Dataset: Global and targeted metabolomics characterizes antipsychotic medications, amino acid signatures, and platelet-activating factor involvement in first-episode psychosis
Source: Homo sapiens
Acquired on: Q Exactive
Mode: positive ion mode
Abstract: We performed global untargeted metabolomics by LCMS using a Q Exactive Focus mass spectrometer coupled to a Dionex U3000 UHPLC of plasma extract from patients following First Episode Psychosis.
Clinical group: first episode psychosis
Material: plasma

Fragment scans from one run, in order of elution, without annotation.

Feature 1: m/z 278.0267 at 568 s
mz	RA
56.9651	100
73.9912	5
88.9781	2
213.0029	3
213.9837	4
231.9948	46
236.0718	11
250.0054	64
251.0103	3
253.1115	3
255.0118	8
273.0212	4

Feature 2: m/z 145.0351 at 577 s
mz	RA
55.0548	2
56.9650	24
59.9306	2
60.0447	4
62.9292	100
78.9968	3
84.9596	15
88.0757	10
97.0075	48
99.0806	4
102.9701	2
103.9554	2
120.9808	2
121.9660	44
122.0191	38

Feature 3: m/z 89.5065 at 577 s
mz	RA
55.9347	100
56.9651	98
57.9351	13
63.9712	5
70.0996	5
72.9371	79
78.0969	5
87.0039	6

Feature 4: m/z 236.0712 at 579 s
mz	RA
55.9345	5
56.9651	100
73.9914	9
106.9938	4
126.0014	4
231.9956	22

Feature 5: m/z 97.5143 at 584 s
mz	RA
55.9347	24
56.9651	100
72.9372	14
89.1086	2
90.9476	5
92.9179	2

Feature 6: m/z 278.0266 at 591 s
mz	RA
56.9651	100
73.9914	5
91.9213	9
231.9950	41
232.9961	3
236.0713	4
250.0055	43
255.0111	8
273.0223	4

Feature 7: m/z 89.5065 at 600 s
mz	RA
53.9396	4
55.9347	100
56.9651	80
57.9351	10
72.9372	82

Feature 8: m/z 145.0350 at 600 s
mz	RA
56.9650	24
57.0702	2
57.9351	3
60.0445	4
62.9292	100
78.9972	2
84.9597	14
88.0756	5
89.8717	2
97.0076	44
99.0033	3
99.0801	3
102.9698	3
103.9552	3
118.9675	2
120.9803	3
121.9659	44
122.0192	40

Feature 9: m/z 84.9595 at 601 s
mz	RA
56.9650	100
66.6062	5
69.8306	5
71.9517	7
84.9596	10

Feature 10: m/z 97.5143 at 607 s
mz	RA
55.9347	20
56.9651	100
72.9371	13
74.9135	2
90.8822	2
90.9476	10

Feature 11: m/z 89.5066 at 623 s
mz	RA
54.9376	5
55.9347	100
56.9651	78
57.9350	18
68.0264	4
70.0365	5
72.9371	81

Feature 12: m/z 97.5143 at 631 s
mz	RA
55.9347	16
56.9651	100
72.9372	10
90.9476	3

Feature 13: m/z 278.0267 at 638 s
mz	RA
56.9651	100
73.9914	5
74.9758	2
187.0272	2
195.2185	2
231.9954	46
236.0712	10
250.0051	45
251.0082	3
255.0103	11
273.0218	4

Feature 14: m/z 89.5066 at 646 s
mz	RA
55.9347	100
56.9651	99
57.9351	24
72.9372	70

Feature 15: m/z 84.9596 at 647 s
mz	RA
53.0025	11
55.9589	7
56.0815	6
56.9651	100
84.9598	11

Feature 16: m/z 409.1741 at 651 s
mz	RA
56.9650	3
71.0732	2
86.0963	6
169.9557	2
184.0734	11
185.9305	3
195.8043	2
409.1748	100

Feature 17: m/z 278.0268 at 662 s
mz	RA
51.0233	3
56.9651	100
57.0701	2
73.9913	6
74.9753	7
92.0019	3
149.0232	2
187.0281	3
213.9845	2
231.9949	54
232.9975	3
236.0715	12
237.0741	3
250.0055	54
251.0083	4
255.0109	9
273.0218	6

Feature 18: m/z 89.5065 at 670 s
mz	RA
55.9347	71
56.9650	100
57.9351	17
72.9371	51

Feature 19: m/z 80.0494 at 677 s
mz	RA
53.0025	100
55.0181	7
56.9651	44
61.0111	7
63.9979	7
71.9124	7
80.0495	40

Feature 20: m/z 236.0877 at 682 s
mz	RA
55.9347	4
56.9651	100
57.0703	4
59.9195	3
67.0383	3
73.9912	3
131.0662	3
135.0807	5
137.9039	4
168.1897	4
196.1691	6
231.9951	37
232.1321	4

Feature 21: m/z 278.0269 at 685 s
mz	RA
56.9651	100
57.0702	2
73.9914	5
74.9753	4
92.0019	3
92.9859	3
149.0235	3
213.9836	4
231.9949	52
232.9971	3
236.0713	15
237.0741	3
250.0056	59
251.0080	4
255.0107	10
273.0221	6

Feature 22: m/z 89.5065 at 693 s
mz	RA
55.9347	68
56.9651	100
57.9351	27
62.8982	4
72.9371	53

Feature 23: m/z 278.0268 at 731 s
mz	RA
56.9651	100
57.0702	4
73.9913	5
74.9753	6
149.0233	4
184.0282	2
213.9850	4
231.9949	55
232.9978	4
236.0714	17
237.0748	4
250.0055	56
251.0080	3
255.0107	12
273.0217	8

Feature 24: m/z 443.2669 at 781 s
mz	RA
56.9651	100
71.9520	5
88.8764	4
341.2351	36
348.0122	4
359.2473	15
439.7893	5
443.2675	34

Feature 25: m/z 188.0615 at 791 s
mz	RA
50.0156	5
51.0234	5
53.0025	5
55.9347	23
56.9651	100
57.0702	74
59.9305	10
60.9788	5
66.9098	5
70.0268	5
72.9372	23
73.9915	9
90.9477	10
95.0920	5
106.9045	13
164.9849	13

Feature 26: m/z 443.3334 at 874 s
mz	RA
91.9230	11
158.0913	6
206.1024	7
443.3348	100

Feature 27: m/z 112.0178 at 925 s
mz	RA
57.9350	100
59.9305	60
61.9281	8
70.0652	31
